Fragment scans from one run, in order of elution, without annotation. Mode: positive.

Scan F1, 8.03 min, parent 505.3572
m/z | 101.0624 | 123.1185 | 127.0444 | 133.0841 | 159.1046 | 199.0961 | 233.0826 | 257.1556 | 337.1102 | 337.1639 | 502.2536 | 502.3363 | 502.3870 | 503.3853 | 505.3581
I(rel) | 16.3 | 1.3 | 1.3 | 1.4 | 1.3 | 2.3 | 1.4 | 1.7 | 2.1 | 2.3 | 1.8 | 1.7 | 13.3 | 9.5 | 100.0

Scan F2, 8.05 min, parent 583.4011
m/z | 81.0331 | 95.0872 | 117.0937 | 133.0871 | 175.1371 | 267.1573 | 337.1083 | 365.1420 | 395.2070 | 447.2971 | 558.0230 | 580.4014 | 580.8964 | 581.3666 | 581.3994 | 583.4009
I(rel) | 0.6 | 0.6 | 1.2 | 0.6 | 0.6 | 0.5 | 1.0 | 0.8 | 0.6 | 0.5 | 1.1 | 1.2 | 1.1 | 1.1 | 1.4 | 100.0

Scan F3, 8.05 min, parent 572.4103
m/z | 81.0309 | 89.0631 | 99.0837 | 117.0939 | 171.1189 | 175.1378 | 233.1765 | 255.1593 | 261.1154 | 291.2221 | 313.2029 | 331.2105 | 337.1074 | 365.1405 | 371.2479 | 389.2605 | 429.2859 | 447.3006 | 448.3049 | 487.3316 | 505.3399 | 545.3782 | 561.3672 | 563.3839 | 569.4016 | 569.8873 | 570.4103
I(rel) | 11.3 | 9.6 | 8.3 | 100.0 | 8.0 | 40.0 | 35.2 | 22.6 | 32.4 | 8.9 | 34.0 | 18.0 | 50.2 | 29.6 | 10.4 | 44.3 | 15.3 | 31.8 | 18.3 | 16.0 | 28.5 | 16.5 | 10.4 | 36.5 | 23.5 | 10.7 | 19.2

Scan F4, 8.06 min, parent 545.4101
m/z | 82.9491 | 97.0683 | 115.0770 | 116.0819 | 117.0725 | 117.0967 | 121.1030 | 163.1520 | 167.1112 | 215.1317 | 233.0851 | 261.1129 | 275.1531 | 311.1889 | 313.2744 | 337.1102 | 338.1129 | 387.2501 | 505.3414 | 543.2471 | 543.3309 | 543.3812 | 545.4108
I(rel) | 0.6 | 0.5 | 1.8 | 0.6 | 0.5 | 0.6 | 0.9 | 0.5 | 0.8 | 0.6 | 0.9 | 0.5 | 0.6 | 0.5 | 0.9 | 4.5 | 1.1 | 0.6 | 0.6 | 0.6 | 0.7 | 1.1 | 100.0

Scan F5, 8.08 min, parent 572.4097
m/z | 81.0333 | 117.0937 | 118.0943 | 157.1065 | 157.1224 | 175.1348 | 233.1783 | 255.1587 | 261.1114 | 313.2042 | 314.2024 | 331.2113 | 337.1109 | 365.1426 | 371.2464 | 387.2383 | 389.2570 | 390.2643 | 429.2926 | 447.2997 | 487.3320 | 505.3415 | 506.3423 | 545.3815 | 546.3743 | 563.3864 | 564.3846 | 569.4045 | 570.3506 | 570.4061
I(rel) | 11.8 | 100.0 | 8.0 | 10.6 | 8.6 | 51.8 | 26.9 | 17.4 | 23.1 | 39.8 | 8.5 | 26.2 | 53.7 | 11.8 | 20.9 | 8.0 | 51.1 | 8.4 | 24.5 | 56.0 | 9.6 | 42.9 | 11.4 | 17.0 | 7.7 | 48.4 | 7.8 | 27.1 | 8.9 | 22.4

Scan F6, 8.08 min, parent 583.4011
m/z | 117.0933 | 175.1368 | 313.2021 | 558.0231 | 580.3969 | 581.3855 | 583.4002
I(rel) | 1.1 | 1.0 | 0.6 | 0.7 | 0.8 | 1.1 | 100.0

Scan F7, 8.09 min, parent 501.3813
m/z | 133.0992 | 165.0931 | 195.0337 | 223.1010 | 337.1143 | 377.2011 | 383.3321 | 442.2162 | 498.2799 | 499.3612 | 501.3781
I(rel) | 0.7 | 0.7 | 0.8 | 1.0 | 0.8 | 0.7 | 0.8 | 0.7 | 1.2 | 0.9 | 100.0

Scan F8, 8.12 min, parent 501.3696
m/z | 81.0769 | 97.1043 | 261.1128 | 313.2800 | 441.2163 | 442.2191 | 498.2837 | 499.2864 | 499.3443 | 501.3747
I(rel) | 1.8 | 3.7 | 2.6 | 2.7 | 3.2 | 5.1 | 23.6 | 6.0 | 2.7 | 100.0

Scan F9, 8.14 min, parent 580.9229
m/z | 115.0776 | 117.0945 | 175.1354 | 180.9920 | 233.1799 | 235.0052 | 237.0523 | 244.9846 | 262.9977 | 313.2029 | 331.2094 | 337.1056 | 389.2579 | 397.3551 | 398.3627 | 447.2984 | 448.3025 | 505.3398 | 563.3821 | 575.4994 | 577.3867 | 579.3425 | 579.4009
I(rel) | 23.0 | 34.7 | 38.8 | 66.7 | 20.3 | 35.7 | 15.4 | 19.0 | 100.0 | 30.0 | 20.0 | 52.0 | 34.7 | 17.0 | 17.2 | 34.9 | 19.3 | 43.2 | 27.8 | 15.7 | 19.3 | 21.3 | 37.8

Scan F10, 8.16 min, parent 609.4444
m/z | 109.1047 | 133.1001 | 145.1038 | 147.1201 | 149.1361 | 157.1039 | 159.1195 | 161.1352 | 163.1149 | 171.1188 | 173.0467 | 173.1360 | 175.1149 | 177.1315 | 197.1361 | 199.1511 | 201.1672 | 215.1353 | 221.2304 | 239.1804 | 247.2480 | 253.2000 | 257.1942 | 271.2103 | 281.2310 | 295.2465 | 299.2799 | 353.3263 | 383.3730 | 393.3572 | 394.3596 | 411.3687 | 412.3714 | 413.3777 | 429.3798 | 607.4185
I(rel) | 4.9 | 5.2 | 8.8 | 12.5 | 5.4 | 13.7 | 15.1 | 7.1 | 4.5 | 4.8 | 5.0 | 12.3 | 10.0 | 5.6 | 4.6 | 7.1 | 6.1 | 5.4 | 5.1 | 4.7 | 6.8 | 11.0 | 5.0 | 5.0 | 4.9 | 7.0 | 7.0 | 5.1 | 12.7 | 92.3 | 32.3 | 100.0 | 32.9 | 5.2 | 16.6 | 7.9

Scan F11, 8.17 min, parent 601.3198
m/z | 159.0200 | 177.0324 | 179.0713 | 180.0736 | 213.0316 | 215.0471 | 233.0921 | 241.0264 | 259.0379 | 260.0423 | 315.1020 | 316.1046 | 365.1442 | 369.1167 | 371.1284 | 397.1072 | 415.1180 | 425.1772 | 427.1895 | 443.1884 | 445.2008 | 453.1724 | 471.1818 | 472.1854 | 489.1892 | 499.2511 | 500.2538 | 501.2647 | 502.2698 | 527.2456 | 528.2484 | 529.2504 | 545.2560 | 546.2607 | 547.2623 | 601.3193
I(rel) | 1.0 | 1.5 | 10.6 | 1.4 | 1.5 | 1.6 | 1.1 | 1.3 | 17.5 | 1.5 | 43.5 | 5.5 | 1.1 | 1.3 | 1.3 | 1.0 | 1.1 | 1.3 | 1.9 | 3.8 | 1.9 | 1.2 | 9.7 | 2.0 | 1.1 | 13.9 | 2.9 | 4.7 | 1.3 | 17.1 | 5.6 | 1.3 | 15.9 | 4.6 | 1.2 | 100.0

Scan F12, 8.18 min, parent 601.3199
m/z | 159.0202 | 177.0322 | 179.0707 | 180.0745 | 197.0819 | 213.0322 | 215.0478 | 241.0269 | 259.0377 | 260.0418 | 287.1068 | 315.1016 | 316.1047 | 333.1107 | 369.1140 | 371.1277 | 397.1089 | 425.1757 | 427.1893 | 443.1866 | 444.1898 | 445.2001 | 453.1706 | 471.1819 | 472.1867 | 489.1925 | 499.2501 | 500.2541 | 501.2659 | 502.2672 | 527.2451 | 528.2488 | 545.2565 | 546.2610 | 547.2617 | 601.3194
I(rel) | 2.0 | 2.7 | 14.1 | 1.5 | 1.2 | 1.6 | 1.7 | 1.4 | 18.7 | 1.6 | 1.4 | 45.5 | 5.5 | 1.2 | 1.6 | 1.7 | 1.2 | 1.3 | 1.6 | 5.1 | 1.0 | 2.1 | 1.0 | 10.7 | 2.5 | 1.2 | 15.1 | 3.4 | 5.8 | 1.2 | 17.9 | 4.3 | 16.1 | 4.3 | 1.0 | 100.0

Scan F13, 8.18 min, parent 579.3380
m/z | 134.9863 | 145.0070 | 152.9967 | 162.9819 | 180.9925 | 181.9968 | 188.9969 | 191.0135 | 199.0039 | 207.0085 | 216.9926 | 217.9976 | 219.0089 | 235.0038 | 236.0069 | 237.0560 | 244.9881 | 245.9911 | 262.9990 | 264.0023 | 265.0024 | 275.0705 | 281.0097 | 291.0674 | 293.1187 | 319.0623 | 320.0657 | 337.0739 | 347.1328 | 375.1243 | 393.1351 | 449.1993
I(rel) | 1.9 | 1.7 | 6.2 | 8.4 | 48.0 | 2.2 | 2.6 | 3.1 | 6.1 | 1.9 | 9.1 | 1.1 | 9.4 | 32.9 | 3.1 | 8.8 | 18.3 | 2.1 | 100.0 | 9.5 | 1.6 | 2.2 | 2.2 | 3.3 | 2.7 | 12.4 | 2.3 | 2.3 | 1.6 | 3.9 | 4.4 | 6.0

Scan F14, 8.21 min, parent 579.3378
m/z | 134.9862 | 145.0071 | 152.9975 | 162.9821 | 180.9923 | 181.9964 | 188.9980 | 191.0139 | 199.0029 | 207.0077 | 216.9931 | 219.0084 | 235.0036 | 236.0079 | 237.0557 | 244.9884 | 245.9918 | 262.9988 | 264.0023 | 265.0041 | 275.0713 | 281.0101 | 291.0659 | 293.1192 | 319.0625 | 320.0651 | 337.0736 | 347.1301 | 375.1246 | 393.1359 | 449.1978 | 450.2004
I(rel) | 3.1 | 2.9 | 7.5 | 10.0 | 54.7 | 2.4 | 3.1 | 3.3 | 6.5 | 2.2 | 12.8 | 9.1 | 38.5 | 3.0 | 9.1 | 22.3 | 2.0 | 100.0 | 9.6 | 1.7 | 3.1 | 3.8 | 4.2 | 2.6 | 14.3 | 1.7 | 2.7 | 1.9 | 4.2 | 4.1 | 5.4 | 1.4

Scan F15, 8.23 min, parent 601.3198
m/z | 159.0207 | 177.0318 | 179.0709 | 180.0736 | 197.0814 | 213.0318 | 215.0478 | 233.0927 | 241.0271 | 259.0381 | 260.0416 | 287.1070 | 315.1015 | 316.1052 | 333.1121 | 369.1125 | 371.1292 | 397.1075 | 415.1193 | 425.1770 | 427.1921 | 443.1870 | 444.1912 | 445.2018 | 471.1824 | 472.1858 | 489.1941 | 499.2512 | 500.2543 | 501.2661 | 502.2692 | 527.2455 | 528.2490 | 545.2562 | 546.2604 | 601.3196
I(rel) | 2.2 | 3.1 | 17.4 | 1.6 | 1.8 | 2.6 | 2.3 | 1.0 | 1.5 | 21.7 | 2.0 | 1.4 | 51.4 | 6.6 | 1.2 | 2.2 | 1.5 | 1.7 | 1.2 | 1.5 | 2.3 | 5.9 | 1.3 | 2.3 | 11.1 | 2.6 | 1.5 | 16.5 | 4.1 | 5.1 | 1.3 | 17.3 | 4.9 | 17.7 | 4.1 | 100.0

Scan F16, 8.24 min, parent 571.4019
m/z | 81.0337 | 115.0774 | 116.0815 | 117.0940 | 156.0977 | 171.1152 | 173.1186 | 175.1338 | 231.1593 | 233.1735 | 253.1443 | 311.1859 | 313.2791 | 329.1956 | 337.1091 | 365.1431 | 369.2316 | 383.2175 | 387.2411 | 389.2544 | 445.2863 | 446.2865 | 447.2994 | 503.3235 | 505.3464 | 561.3538 | 563.3878 | 568.4227 | 569.3386 | 569.4103
I(rel) | 2.9 | 27.3 | 7.7 | 4.3 | 2.7 | 3.2 | 4.8 | 3.4 | 6.2 | 2.9 | 3.4 | 7.4 | 6.7 | 3.5 | 13.3 | 6.1 | 4.0 | 4.0 | 12.5 | 4.6 | 6.0 | 3.3 | 6.4 | 6.2 | 2.7 | 3.7 | 2.7 | 5.2 | 3.4 | 100.0

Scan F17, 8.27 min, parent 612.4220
m/z | 117.0936 | 159.1208 | 175.1375 | 186.1287 | 189.1273 | 317.1734 | 331.2149 | 337.1140 | 393.3569 | 394.3592 | 411.3657 | 412.3711 | 431.1102 | 563.3880 | 609.3586 | 609.4202 | 609.8536 | 609.9124 | 610.4283 | 612.4211
I(rel) | 0.8 | 0.7 | 0.7 | 0.6 | 0.5 | 0.6 | 0.5 | 0.7 | 1.6 | 0.7 | 0.9 | 1.0 | 0.5 | 0.7 | 0.7 | 1.4 | 0.6 | 0.5 | 0.5 | 100.0

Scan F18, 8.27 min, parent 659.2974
m/z | 111.0839 | 156.1069 | 177.1193 | 257.1943 | 313.2808 | 315.1037 | 337.1095 | 365.1382 | 405.0047 | 501.2684 | 601.3185 | 602.3215 | 603.3284 | 603.4225 | 642.4480 | 656.4664 | 657.4709 | 659.2971
I(rel) | 4.2 | 5.1 | 4.9 | 5.2 | 5.3 | 4.3 | 7.9 | 4.8 | 3.9 | 4.3 | 14.4 | 9.6 | 4.5 | 4.6 | 4.5 | 8.8 | 25.2 | 100.0

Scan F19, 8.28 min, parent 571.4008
m/z | 101.0986 | 115.0770 | 116.0798 | 161.1048 | 179.1095 | 233.0967 | 261.0754 | 261.1155 | 287.1498 | 311.1885 | 313.2787 | 317.1590 | 337.1147 | 365.1443 | 369.2287 | 383.2086 | 387.2391 | 428.2752 | 485.3156 | 505.3475 | 519.2505 | 545.3748 | 568.3840 | 568.8814 | 569.3145 | 569.4107 | 569.8961
I(rel) | 3.7 | 18.1 | 4.7 | 3.9 | 7.2 | 4.9 | 4.0 | 7.9 | 3.6 | 5.5 | 18.7 | 3.6 | 9.2 | 6.6 | 7.0 | 12.1 | 6.6 | 4.8 | 4.3 | 4.6 | 3.9 | 3.7 | 12.4 | 10.8 | 7.9 | 100.0 | 6.4

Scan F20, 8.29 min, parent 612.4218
m/z | 117.0928 | 157.1039 | 393.3570 | 411.3643 | 412.3723 | 447.3052 | 609.4252 | 610.4200 | 612.4214
I(rel) | 1.0 | 0.7 | 0.8 | 0.7 | 0.7 | 0.6 | 0.9 | 0.5 | 100.0

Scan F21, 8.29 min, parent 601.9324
m/z | 117.0931 | 159.0214 | 175.1355 | 177.0314 | 179.0704 | 215.0477 | 233.1801 | 241.0285 | 259.0377 | 260.0391 | 313.2033 | 315.1014 | 316.1063 | 331.2130 | 365.1444 | 369.1109 | 371.1270 | 371.2462 | 389.2572 | 425.1786 | 427.1884 | 443.1862 | 445.2002 | 447.2982 | 448.2975 | 471.1810 | 472.1828 | 499.2510 | 500.2513 | 501.2641 | 505.3411 | 527.2450 | 528.2501 | 545.2557 | 546.2621 | 563.3850
I(rel) | 14.6 | 3.5 | 9.7 | 5.4 | 28.0 | 3.1 | 3.3 | 2.7 | 36.3 | 6.1 | 3.8 | 100.0 | 13.7 | 3.1 | 3.7 | 3.1 | 3.5 | 2.9 | 7.7 | 3.4 | 2.7 | 12.9 | 4.7 | 6.7 | 3.2 | 21.6 | 5.2 | 33.9 | 8.7 | 11.2 | 5.1 | 34.1 | 12.0 | 32.9 | 9.6 | 5.5

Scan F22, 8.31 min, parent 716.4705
m/z | 89.0643 | 123.0289 | 133.0875 | 144.0800 | 283.2712 | 315.0970 | 346.1758 | 365.1414 | 375.2992 | 713.4233 | 713.4690 | 714.4509 | 714.5096 | 716.4711
I(rel) | 2.7 | 3.5 | 4.0 | 3.9 | 6.2 | 2.7 | 2.5 | 4.7 | 3.0 | 3.3 | 4.3 | 3.7 | 2.6 | 100.0

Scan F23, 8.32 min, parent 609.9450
m/z | 81.0344 | 117.0932 | 157.1048 | 175.1342 | 233.1781 | 255.1584 | 283.2664 | 313.2070 | 331.2148 | 337.1133 | 365.1395 | 371.2437 | 389.2590 | 393.3598 | 411.3642 | 447.2896 | 505.3426 | 563.3830 | 607.4311 | 608.4069
I(rel) | 19.2 | 76.2 | 30.6 | 39.8 | 41.8 | 17.8 | 100.0 | 33.0 | 33.1 | 18.3 | 22.3 | 31.8 | 59.8 | 21.8 | 19.1 | 29.2 | 28.0 | 44.1 | 34.6 | 19.6

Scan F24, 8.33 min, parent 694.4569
m/z | 89.0630 | 133.0892 | 293.1419 | 337.1095 | 338.1123 | 349.2808 | 359.2234 | 365.1501 | 503.3459 | 581.2387 | 581.2645 | 612.4155 | 691.5062 | 692.3992 | 692.5082 | 694.4589
I(rel) | 2.5 | 3.0 | 3.1 | 19.1 | 5.8 | 2.2 | 3.4 | 3.0 | 2.5 | 2.3 | 3.0 | 2.9 | 93.2 | 3.9 | 42.4 | 100.0

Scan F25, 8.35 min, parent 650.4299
m/z | 89.0612 | 133.0892 | 144.0787 | 177.1157 | 283.2647 | 333.1917 | 337.1095 | 338.1118 | 339.1148 | 359.2231 | 519.2691 | 531.3419 | 612.4205 | 612.9180 | 647.3729 | 647.4793 | 648.4319 | 648.4794 | 650.4300
I(rel) | 1.4 | 1.6 | 1.1 | 1.1 | 1.0 | 1.4 | 100.0 | 20.0 | 2.5 | 2.0 | 1.2 | 1.0 | 1.3 | 1.6 | 1.7 | 45.5 | 11.2 | 18.8 | 70.9

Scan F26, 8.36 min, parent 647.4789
m/z | 89.0607 | 93.0699 | 117.0923 | 177.1150 | 199.1306 | 331.2144 | 333.2792 | 334.1852 | 337.1096 | 338.1151 | 359.2222 | 365.1844 | 389.1268 | 411.2018 | 419.2063 | 421.1965 | 471.3488 | 472.3636 | 519.2650 | 531.3478 | 547.2546 | 612.4332 | 612.9249 | 619.4142 | 644.3738 | 644.4106 | 644.4993 | 645.3118 | 645.4197 | 645.4753 | 647.4785
I(rel) | 2.5 | 1.4 | 1.5 | 2.7 | 1.4 | 1.6 | 1.4 | 1.4 | 100.0 | 4.2 | 1.4 | 1.6 | 4.1 | 1.6 | 1.8 | 1.4 | 1.7 | 1.4 | 3.8 | 1.8 | 2.5 | 1.5 | 3.1 | 1.4 | 1.4 | 1.9 | 1.4 | 1.6 | 4.4 | 3.0 | 53.7

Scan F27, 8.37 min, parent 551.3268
m/z | 123.0826 | 135.1173 | 185.1322 | 209.1286 | 295.1946 | 298.3539 | 301.2128 | 327.2161 | 331.2240 | 337.1125 | 338.1181 | 349.2018 | 393.1954 | 395.2148 | 401.2303 | 421.1912 | 439.1998 | 449.2589 | 450.2600 | 451.2692 | 452.2879 | 477.2528 | 478.2511 | 479.2607 | 493.2456 | 493.3522 | 495.2599 | 496.2711 | 507.3510 | 548.3239 | 549.2470 | 549.3079 | 549.3834 | 551.3255
I(rel) | 0.9 | 0.6 | 0.6 | 0.6 | 0.8 | 0.6 | 0.8 | 0.7 | 0.9 | 1.0 | 0.6 | 0.7 | 1.0 | 0.9 | 0.6 | 2.2 | 0.9 | 12.4 | 2.3 | 5.7 | 0.7 | 11.4 | 3.5 | 0.7 | 0.9 | 0.7 | 4.5 | 1.1 | 0.8 | 0.8 | 1.1 | 4.4 | 2.3 | 100.0

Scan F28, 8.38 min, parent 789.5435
m/z | 309.2857 | 310.2863 | 335.2251 | 337.1095 | 338.1088 | 359.2239 | 365.1421 | 413.2071 | 471.3502 | 473.3352 | 473.3625 | 475.3187 | 476.3258 | 507.3448 | 551.3305 | 629.3441 | 645.3559 | 786.4116 | 786.5577 | 787.0006 | 787.5025 | 787.5534 | 789.5433
I(rel) | 0.6 | 1.0 | 0.6 | 2.7 | 1.0 | 0.7 | 1.5 | 0.6 | 0.5 | 0.6 | 0.8 | 1.9 | 0.6 | 0.6 | 1.1 | 0.5 | 0.6 | 0.6 | 0.5 | 0.5 | 1.2 | 1.2 | 100.0

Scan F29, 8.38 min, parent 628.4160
m/z | 89.0633 | 97.1022 | 99.0864 | 109.1045 | 149.0634 | 175.1363 | 177.1133 | 213.1158 | 283.1633 | 283.2672 | 311.0048 | 315.1113 | 319.2353 | 337.1074 | 363.1678 | 439.3660 | 485.3625 | 507.3488 | 509.3461 | 607.2731 | 625.0470 | 625.4056 | 626.3409 | 626.4155 | 626.9070 | 628.4186
I(rel) | 2.7 | 3.6 | 2.2 | 2.2 | 2.3 | 2.9 | 2.9 | 2.7 | 2.4 | 2.4 | 8.2 | 2.3 | 2.5 | 2.4 | 3.9 | 2.3 | 5.7 | 3.2 | 2.3 | 2.2 | 8.1 | 2.9 | 2.6 | 2.5 | 2.3 | 100.0

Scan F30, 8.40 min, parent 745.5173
m/z | 365.1370 | 411.3668 | 429.3808 | 743.4535 | 743.5076 | 745.5172
I(rel) | 0.6 | 1.1 | 1.0 | 0.7 | 0.9 | 100.0

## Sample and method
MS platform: maXis
This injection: material: swab
Title: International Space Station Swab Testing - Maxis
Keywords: International Space Station, ISS, Swabs, Test
Repository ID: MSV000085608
